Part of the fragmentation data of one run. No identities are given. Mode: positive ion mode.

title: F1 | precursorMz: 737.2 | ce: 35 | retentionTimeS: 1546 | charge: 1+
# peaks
207.0;98
235.2;19
291.2;12
297.1;10
351.1;130
369.0;999
574.8;17
678.3;22
701.1;20
718.9;34
END

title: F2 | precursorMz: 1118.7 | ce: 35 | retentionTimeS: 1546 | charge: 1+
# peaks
751.1;999
792.8;63
837.4;373
927.9;311
1002.5;237
1038.3;288
1058.2;385
END

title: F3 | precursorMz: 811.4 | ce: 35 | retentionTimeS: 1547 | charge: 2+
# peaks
666.5;90
680.1;459
681.0;109
722.6;131
736.6;999
737.5;180
787.8;79
788.6;120
802.2;59
1065.4;62
1164.5;124
1165.5;119
1221.6;58
1222.5;59
END

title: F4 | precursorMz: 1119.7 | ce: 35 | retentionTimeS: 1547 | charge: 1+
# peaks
440.9;71
571.3;137
690.7;78
791.7;117
943.0;125
969.3;236
1102.0;999
END

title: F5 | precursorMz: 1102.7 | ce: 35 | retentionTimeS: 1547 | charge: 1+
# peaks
339.2;93
485.3;225
486.2;252
608.4;94
647.3;295
648.3;347
665.2;999
666.4;961
892.4;168
893.3;117
1043.5;90
1044.4;277
1083.8;202
1084.7;498
END

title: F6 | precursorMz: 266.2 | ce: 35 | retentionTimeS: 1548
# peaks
138.1;41
166.1;153
167.1;34
174.0;66
195.3;33
202.1;607
223.0;52
225.2;52
238.0;999
243.1;43
248.1;39
249.1;72
250.2;115
251.1;153
END

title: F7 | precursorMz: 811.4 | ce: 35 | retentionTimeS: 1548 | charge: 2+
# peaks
666.2;133
680.2;529
681.0;149
722.7;117
736.7;999
737.5;310
788.2;172
793.7;109
1066.4;66
1164.6;124
1165.6;179
1166.6;64
1221.7;57
1222.7;67
END

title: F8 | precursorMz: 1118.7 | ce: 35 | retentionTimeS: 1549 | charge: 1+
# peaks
751.4;896
876.7;999
END

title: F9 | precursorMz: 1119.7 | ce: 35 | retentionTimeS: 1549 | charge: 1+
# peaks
374.5;68
602.2;64
628.1;106
697.3;71
751.5;198
752.4;30
866.5;163
1073.6;61
1102.6;292
1103.8;999
1105.5;160
END

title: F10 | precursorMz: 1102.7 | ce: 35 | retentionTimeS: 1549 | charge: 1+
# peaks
485.3;222
486.3;221
504.3;87
607.3;121
647.2;354
648.3;291
665.3;988
666.3;999
892.5;135
971.4;90
1043.8;120
1044.5;216
1083.6;166
1084.7;538
END

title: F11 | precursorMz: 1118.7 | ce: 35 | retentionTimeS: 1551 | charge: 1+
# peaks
358.5;321
553.1;817
569.1;145
667.1;999
731.5;991
756.3;614
815.5;564
960.2;343
984.2;333
1087.0;455
END

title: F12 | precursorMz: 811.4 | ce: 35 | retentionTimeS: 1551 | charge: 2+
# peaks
666.2;128
680.2;501
681.0;123
723.1;84
736.7;999
737.5;282
788.3;158
793.5;83
1065.5;53
1066.4;59
1164.5;118
1165.6;165
1221.6;62
1222.6;62
END
